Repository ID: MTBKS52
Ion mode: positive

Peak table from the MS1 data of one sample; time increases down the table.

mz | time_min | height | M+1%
552.551 | 14.98 | 2.6e1 | -
263.238 | 14.99 | 5.0e1 | -
182.968 | 14.99 | 4.6e1 | -
143.959 | 15.00 | 7.3e1 | -
302.979 | 15.00 | 6.8e1 | -
634.633 | 15.00 | 3.5e1 | -
335.170 | 15.00 | 2.8e1 | -
615.395 | 15.00 | 1.8e1 | -
640.137 | 15.00 | 1.8e1 | -
485.291 | 15.01 | 7.1e1 | 31
543.197 | 15.01 | 6.3e1 | -
564.556 | 15.01 | 3.6e1 | -
482.457 | 15.01 | 3.2e1 | -
312.257 | 15.01 | 2.7e1 | -
676.668 | 15.01 | 2.2e1 | 63
245.232 | 15.01 | 2.2e1 | -
672.641 | 15.01 | 2.2e1 | -
336.321 | 15.02 | 6.7e1 | -
520.485 | 15.02 | 3.3e1 | -
399.392 | 15.02 | 3.1e1 | -
687.137 | 15.02 | 3.0e1 | -
830.513 | 15.02 | 2.8e1 | -
508.271 | 15.03 | 5.3e1 | -
508.486 | 15.03 | 4.3e1 | -
506.259 | 15.03 | 4.2e1 | -
606.594 | 15.03 | 3.4e1 | -
641.124 | 15.03 | 3.3e1 | -
304.981 | 15.03 | 3.3e1 | -
610.621 | 15.03 | 3.1e1 | -
110.017 | 15.03 | 2.4e1 | -
989.535 | 15.03 | 3.4e1 | -
1021.468 | 15.03 | 2.2e1 | -
537.526 | 15.03 | 2.1e1 | -
644.608 | 15.03 | 2.0e1 | -
674.651 | 15.03 | 1.8e1 | -
713.485 | 15.04 | 5.0e1 | -
644.619 | 15.04 | 2.8e1 | -
538.206 | 15.04 | 1.9e1 | -
673.648 | 15.04 | 1.7e1 | -
618.591 | 15.05 | 3.1e1 | -
526.524 | 15.05 | 2.9e1 | -
114.017 | 15.05 | 2.6e1 | -
633.604 | 15.05 | 1.9e1 | -
533.433 | 15.06 | 6.1e1 | -
165.990 | 15.06 | 5.0e1 | -
540.554 | 15.06 | 3.4e1 | -
582.233 | 15.06 | 2.8e1 | -
146.978 | 15.06 | 2.1e1 | -
290.610 | 15.06 | 2.0e1 | -
596.618 | 15.07 | 3.2e1 | -
385.201 | 15.07 | 2.6e1 | 42
286.910 | 15.07 | 1.9e1 | -
186.982 | 15.08 | 5.4e1 | -
284.912 | 15.08 | 3.9e1 | -
576.552 | 15.08 | 2.8e1 | -
453.784 | 15.08 | 2.7e1 | -
433.239 | 15.08 | 2.6e1 | -
480.457 | 15.08 | 2.5e1 | -
535.498 | 15.08 | 1.8e1 | -
100.013 | 15.09 | 5.6e1 | -
730.518 | 15.09 | 5.3e1 | -
620.264 | 15.09 | 3.3e1 | -
618.601 | 15.09 | 3.0e1 | -
604.574 | 15.09 | 2.6e1 | -
283.282 | 15.09 | 2.5e1 | -
523.247 | 15.09 | 2.1e1 | -
593.583 | 15.09 | 2.0e1 | -
533.426 | 15.09 | 5.8e1 | -
562.525 | 15.09 | 3.4e1 | -
100.958 | 15.09 | 2.6e1 | -
630.603 | 15.09 | 2.6e1 | -
621.604 | 15.09 | 1.9e1 | -
636.639 | 15.10 | 3.4e1 | -
546.496 | 15.10 | 3.3e1 | -
969.559 | 15.10 | 3.0e1 | -
532.489 | 15.10 | 2.9e1 | -
146.981 | 15.10 | 2.4e1 | -
156.992 | 15.10 | 2.1e1 | -
578.570 | 15.11 | 4.3e1 | 56
566.571 | 15.11 | 4.0e1 | -
641.138 | 15.11 | 3.7e1 | -
560.516 | 15.11 | 2.6e1 | -
662.657 | 15.11 | 2.5e1 | -
574.521 | 15.11 | 2.4e1 | -
1023.472 | 15.11 | 2.1e1 | -
115.967 | 15.12 | 5.7e1 | -
975.561 | 15.12 | 4.7e1 | -
496.482 | 15.12 | 4.0e1 | -
550.536 | 15.12 | 3.8e1 | -
291.266 | 15.12 | 3.6e1 | -
239.241 | 15.12 | 2.3e1 | -
467.275 | 15.13 | 6.5e1 | -
620.611 | 15.13 | 3.8e1 | -
969.559 | 15.13 | 3.0e1 | -
449.266 | 15.14 | 5.8e1 | -
648.641 | 15.14 | 3.2e1 | -
540.196 | 15.14 | 2.8e1 | -
599.414 | 15.14 | 2.1e1 | -
522.505 | 15.14 | 4.4e1 | -
138.980 | 15.14 | 4.1e1 | -
566.579 | 15.14 | 3.8e1 | -
101.964 | 15.14 | 1.8e1 | -
314.280 | 15.15 | 8.3e1 | -
100.012 | 15.15 | 6.7e1 | -
144.985 | 15.15 | 5.0e1 | -
560.521 | 15.15 | 3.6e1 | -
494.467 | 15.15 | 3.5e1 | -
588.548 | 15.15 | 3.2e1 | -
512.516 | 15.15 | 3.1e1 | -
967.549 | 15.15 | 2.4e1 | -
591.563 | 15.15 | 2.3e1 | -
989.541 | 15.15 | 1.7e1 | -
543.205 | 15.16 | 6.1e1 | -
115.964 | 15.16 | 5.9e1 | -
548.519 | 15.16 | 4.2e1 | -
101.010 | 15.16 | 4.1e1 | -
616.569 | 15.16 | 3.3e1 | -
110.020 | 15.16 | 3.2e1 | -
558.507 | 15.16 | 2.8e1 | -
991.522 | 15.16 | 2.2e1 | -
511.508 | 15.16 | 1.8e1 | -
674.658 | 15.16 | 1.8e1 | -
513.519 | 15.16 | 1.7e1 | -
536.519 | 15.17 | 4.6e1 | -
520.481 | 15.17 | 4.1e1 | -
620.597 | 15.17 | 4.0e1 | -
496.475 | 15.17 | 3.7e1 | -
580.218 | 15.17 | 3.4e1 | -
604.582 | 15.17 | 3.2e1 | -
596.623 | 15.17 | 3.1e1 | -
600.422 | 15.18 | 4.0e1 | -
646.632 | 15.18 | 3.0e1 | -
969.572 | 15.18 | 2.8e1 | 93
553.555 | 15.18 | 2.6e1 | -
572.513 | 15.18 | 2.5e1 | -
146.984 | 15.18 | 2.1e1 | -
291.620 | 15.18 | 1.9e1 | -
650.647 | 15.19 | 3.6e1 | -
138.983 | 15.19 | 3.3e1 | -
607.594 | 15.19 | 2.4e1 | -
523.511 | 15.19 | 2.3e1 | -
478.444 | 15.19 | 1.9e1 | -
506.262 | 15.19 | 1.9e1 | -
101.509 | 15.20 | 4.8e1 | -
578.559 | 15.20 | 4.0e1 | -
512.526 | 15.20 | 3.6e1 | -
969.586 | 15.20 | 3.1e1 | -
616.416 | 15.20 | 2.2e1 | -
576.543 | 15.20 | 3.6e1 | -
156.988 | 15.20 | 2.2e1 | -
580.574 | 15.21 | 4.5e1 | -
592.581 | 15.21 | 4.3e1 | -
636.630 | 15.21 | 3.8e1 | -
825.560 | 15.21 | 3.0e1 | -
124.964 | 15.21 | 1.8e1 | -
548.525 | 15.22 | 4.6e1 | -
871.510 | 15.22 | 3.1e1 | -
991.556 | 15.22 | 2.8e1 | -
608.602 | 15.23 | 4.6e1 | -
620.620 | 15.23 | 3.6e1 | -
551.529 | 15.23 | 2.8e1 | -
482.469 | 15.23 | 2.6e1 | -
539.530 | 15.23 | 2.3e1 | -
829.504 | 15.24 | 8.4e1 | 57
505.248 | 15.24 | 5.8e1 | -
449.272 | 15.24 | 5.3e1 | -
632.607 | 15.24 | 4.4e1 | -
540.549 | 15.24 | 4.3e1 | -
542.205 | 15.24 | 3.6e1 | -
498.502 | 15.24 | 3.1e1 | -
687.145 | 15.24 | 2.1e1 | -
651.647 | 15.24 | 2.1e1 | -
165.993 | 15.25 | 4.8e1 | -
648.648 | 15.25 | 3.8e1 | -
574.530 | 15.25 | 3.8e1 | -
532.484 | 15.25 | 3.4e1 | -
660.640 | 15.25 | 3.1e1 | -
525.527 | 15.25 | 3.0e1 | -
146.980 | 15.25 | 3.0e1 | -
486.296 | 15.25 | 2.4e1 | -
991.542 | 15.25 | 2.3e1 | -
509.497 | 15.25 | 2.2e1 | -
631.588 | 15.25 | 2.0e1 | -
524.512 | 15.25 | 4.9e1 | -
142.992 | 15.25 | 4.5e1 | -
138.980 | 15.25 | 4.1e1 | -
549.512 | 15.25 | 3.1e1 | -
582.592 | 15.25 | 3.0e1 | -
523.245 | 15.25 | 2.7e1 | -
637.640 | 15.25 | 2.4e1 | -
682.156 | 15.25 | 2.2e1 | -
617.588 | 15.25 | 2.1e1 | -
302.981 | 15.26 | 5.1e1 | -
538.537 | 15.26 | 4.9e1 | -
830.523 | 15.26 | 4.3e1 | -
100.961 | 15.26 | 3.0e1 | -
537.522 | 15.26 | 2.3e1 | -
530.490 | 15.26 | 1.8e1 | -
524.521 | 15.27 | 5.9e1 | -
562.533 | 15.27 | 5.5e1 | -
497.486 | 15.27 | 1.9e1 | -
579.571 | 15.28 | 3.2e1 | -
646.627 | 15.28 | 3.2e1 | -
605.574 | 15.28 | 2.7e1 | -
393.205 | 15.29 | 4.1e1 | -
618.597 | 15.29 | 3.6e1 | -
596.603 | 15.29 | 3.1e1 | -
468.283 | 15.29 | 2.1e1 | -
702.686 | 15.29 | 2.1e1 | -
544.208 | 15.29 | 1.8e1 | -
465.259 | 15.30 | 5.8e1 | -
650.661 | 15.30 | 3.3e1 | -
674.653 | 15.30 | 2.7e1 | -
664.674 | 15.30 | 2.5e1 | -
492.457 | 15.30 | 2.2e1 | -
598.629 | 15.30 | 1.7e1 | -
144.983 | 15.31 | 6.1e1 | -
582.220 | 15.31 | 5.2e1 | -
223.993 | 15.31 | 3.1e1 | -
638.654 | 15.31 | 2.9e1 | -
568.198 | 15.31 | 2.7e1 | -
991.560 | 15.31 | 2.5e1 | -
555.558 | 15.31 | 2.3e1 | -
441.327 | 15.31 | 6.9e1 | -
550.533 | 15.31 | 5.7e1 | -
371.101 | 15.31 | 5.1e1 | -
546.500 | 15.31 | 4.2e1 | -
583.213 | 15.31 | 2.7e1 | -
544.493 | 15.31 | 1.8e1 | -
182.965 | 15.32 | 6.1e1 | -
447.247 | 15.32 | 5.2e1 | -
580.570 | 15.32 | 4.8e1 | -
568.580 | 15.32 | 3.1e1 | -
604.578 | 15.33 | 5.2e1 | -
596.616 | 15.33 | 4.7e1 | -
611.628 | 15.33 | 2.3e1 | -
156.990 | 15.33 | 1.7e1 | -
594.597 | 15.34 | 5.4e1 | -
115.964 | 15.34 | 4.9e1 | -
540.548 | 15.34 | 4.3e1 | 43
482.470 | 15.34 | 3.7e1 | -
599.406 | 15.34 | 3.7e1 | -
496.485 | 15.34 | 3.6e1 | -
658.630 | 15.34 | 2.3e1 | -
969.576 | 15.34 | 2.0e1 | -
600.424 | 15.35 | 5.8e1 | -
115.966 | 15.35 | 5.6e1 | -
270.281 | 15.35 | 5.1e1 | -
648.637 | 15.35 | 4.7e1 | -
245.885 | 15.35 | 3.8e1 | -
542.215 | 15.35 | 3.7e1 | -
630.588 | 15.35 | 2.9e1 | -
506.472 | 15.35 | 2.8e1 | 52
539.525 | 15.35 | 2.8e1 | -
564.547 | 15.36 | 6.4e1 | 48
602.562 | 15.36 | 3.8e1 | -
484.484 | 15.36 | 2.6e1 | -
670.627 | 15.36 | 2.4e1 | -
633.617 | 15.36 | 2.3e1 | -
527.528 | 15.36 | 1.7e1 | -
241.889 | 15.36 | 1.7e1 | -
608.616 | 15.36 | 4.5e1 | -
512.518 | 15.36 | 4.3e1 | -
563.541 | 15.36 | 2.8e1 | -
605.587 | 15.36 | 2.4e1 | -
100.959 | 15.36 | 2.3e1 | -
531.277 | 15.36 | 2.0e1 | -
485.283 | 15.37 | 5.3e1 | -
494.467 | 15.37 | 3.9e1 | -
525.519 | 15.37 | 3.0e1 | -
700.682 | 15.37 | 1.7e1 | -
141.986 | 15.38 | 8.5e1 | -
145.956 | 15.38 | 5.2e1 | -
560.514 | 15.38 | 4.4e1 | -
532.490 | 15.38 | 3.6e1 | -
623.620 | 15.38 | 2.6e1 | -
651.669 | 15.38 | 2.0e1 | -
286.912 | 15.38 | 1.8e1 | -
526.536 | 15.39 | 4.3e1 | -
581.584 | 15.39 | 3.6e1 | -
593.581 | 15.39 | 3.6e1 | -
589.562 | 15.39 | 2.6e1 | -
652.674 | 15.39 | 2.6e1 | -
529.264 | 15.39 | 2.2e1 | -
124.961 | 15.39 | 1.7e1 | -
524.517 | 15.40 | 5.9e1 | -
186.985 | 15.40 | 5.4e1 | -
614.555 | 15.40 | 3.3e1 | -
658.643 | 15.40 | 2.7e1 | -
110.020 | 15.40 | 1.8e1 | -
510.501 | 15.41 | 5.8e1 | 52
522.504 | 15.41 | 4.7e1 | -
662.657 | 15.41 | 3.4e1 | -
567.564 | 15.41 | 3.2e1 | -
453.785 | 15.41 | 3.1e1 | -
534.505 | 15.42 | 4.8e1 | -
568.573 | 15.42 | 4.7e1 | -
335.314 | 15.42 | 4.6e1 | -
496.479 | 15.42 | 4.2e1 | -
591.561 | 15.42 | 3.8e1 | -
551.540 | 15.42 | 3.3e1 | -
470.468 | 15.42 | 2.6e1 | -
704.702 | 15.42 | 2.3e1 | -
337.274 | 15.42 | 2.2e1 | -
492.457 | 15.42 | 2.1e1 | -
509.282 | 15.42 | 1.9e1 | -
578.567 | 15.42 | 6.5e1 | -
588.553 | 15.42 | 4.7e1 | -
317.284 | 15.42 | 3.7e1 | -
223.994 | 15.42 | 3.6e1 | -
623.630 | 15.42 | 2.9e1 | -
621.605 | 15.42 | 2.6e1 | -
509.489 | 15.42 | 2.3e1 | -
499.504 | 15.42 | 1.7e1 | -
634.634 | 15.43 | 4.9e1 | -
547.498 | 15.43 | 2.7e1 | -
687.652 | 15.43 | 2.0e1 | -
286.905 | 15.43 | 1.8e1 | -
580.579 | 15.44 | 5.2e1 | -
636.641 | 15.44 | 4.8e1 | -
733.459 | 15.44 | 4.8e1 | -
563.532 | 15.44 | 3.0e1 | -
666.685 | 15.44 | 2.8e1 | -
539.535 | 15.44 | 2.7e1 | -
529.240 | 15.44 | 2.1e1 | -
594.606 | 15.45 | 5.7e1 | -
601.551 | 15.45 | 1.9e1 | -
537.523 | 15.46 | 3.0e1 | -
658.620 | 15.46 | 3.0e1 | 55
775.461 | 15.46 | 2.7e1 | -
533.486 | 15.46 | 2.2e1 | -
584.611 | 15.46 | 2.2e1 | -
100.956 | 15.46 | 2.0e1 | -
245.880 | 15.47 | 3.8e1 | -
660.641 | 15.47 | 3.5e1 | -
638.653 | 15.47 | 3.2e1 | -
688.667 | 15.47 | 3.2e1 | -
527.539 | 15.47 | 2.4e1 | -
685.625 | 15.47 | 1.8e1 | -
383.279 | 15.47 | 1.7e1 | -
620.605 | 15.47 | 6.1e1 | -
144.986 | 15.47 | 5.5e1 | -
314.276 | 15.47 | 4.7e1 | -
644.605 | 15.47 | 4.1e1 | -
607.592 | 15.47 | 3.5e1 | -
182.965 | 15.48 | 5.8e1 | -
577.544 | 15.48 | 4.5e1 | -
616.582 | 15.48 | 4.4e1 | -
662.650 | 15.48 | 4.0e1 | -
223.990 | 15.48 | 3.6e1 | -
546.498 | 15.48 | 3.5e1 | -
672.647 | 15.48 | 3.3e1 | -
661.638 | 15.48 | 3.0e1 | -
686.651 | 15.48 | 2.9e1 | -
504.462 | 15.48 | 2.2e1 | -
562.538 | 15.49 | 6.9e1 | -
590.566 | 15.49 | 5.9e1 | 53
540.551 | 15.49 | 5.2e1 | -
646.621 | 15.49 | 4.6e1 | -
574.530 | 15.49 | 4.6e1 | -
596.610 | 15.49 | 4.3e1 | -
520.497 | 15.49 | 3.6e1 | -
482.467 | 15.49 | 3.5e1 | -
724.469 | 15.49 | 3.1e1 | -
600.552 | 15.49 | 3.1e1 | -
654.620 | 15.49 | 2.5e1 | -
601.422 | 15.49 | 2.5e1 | -
617.443 | 15.49 | 2.0e1 | -
497.491 | 15.49 | 1.9e1 | -
165.992 | 15.50 | 3.8e1 | -
532.488 | 15.50 | 3.6e1 | -
485.289 | 15.50 | 3.4e1 | -
665.686 | 15.50 | 2.2e1 | -
102.128 | 15.50 | 1.9e1 | -
182.193 | 15.51 | 2.8e1 | -
639.668 | 15.51 | 2.2e1 | -
598.626 | 15.51 | 2.2e1 | -
542.565 | 15.51 | 2.0e1 | -
513.306 | 15.51 | 1.9e1 | -
423.315 | 15.52 | 6.9e1 | -
145.957 | 15.52 | 3.9e1 | -
674.655 | 15.52 | 3.8e1 | -
551.526 | 15.52 | 3.3e1 | -
637.649 | 15.52 | 2.9e1 | -
317.288 | 15.52 | 2.5e1 | -
140.994 | 15.53 | 8.4e1 | -
334.312 | 15.53 | 8.1e1 | -
520.487 | 15.53 | 3.4e1 | -
642.597 | 15.53 | 3.2e1 | -
628.585 | 15.53 | 2.6e1 | -
634.618 | 15.53 | 6.3e1 | -
548.521 | 15.53 | 5.6e1 | -
526.534 | 15.53 | 4.8e1 | -
508.273 | 15.53 | 4.6e1 | -
586.533 | 15.53 | 4.1e1 | -
623.619 | 15.53 | 2.7e1 | -
545.495 | 15.53 | 2.2e1 | -
541.212 | 15.54 | 6.0e1 | -
622.623 | 15.54 | 5.3e1 | -
588.552 | 15.54 | 4.8e1 | -
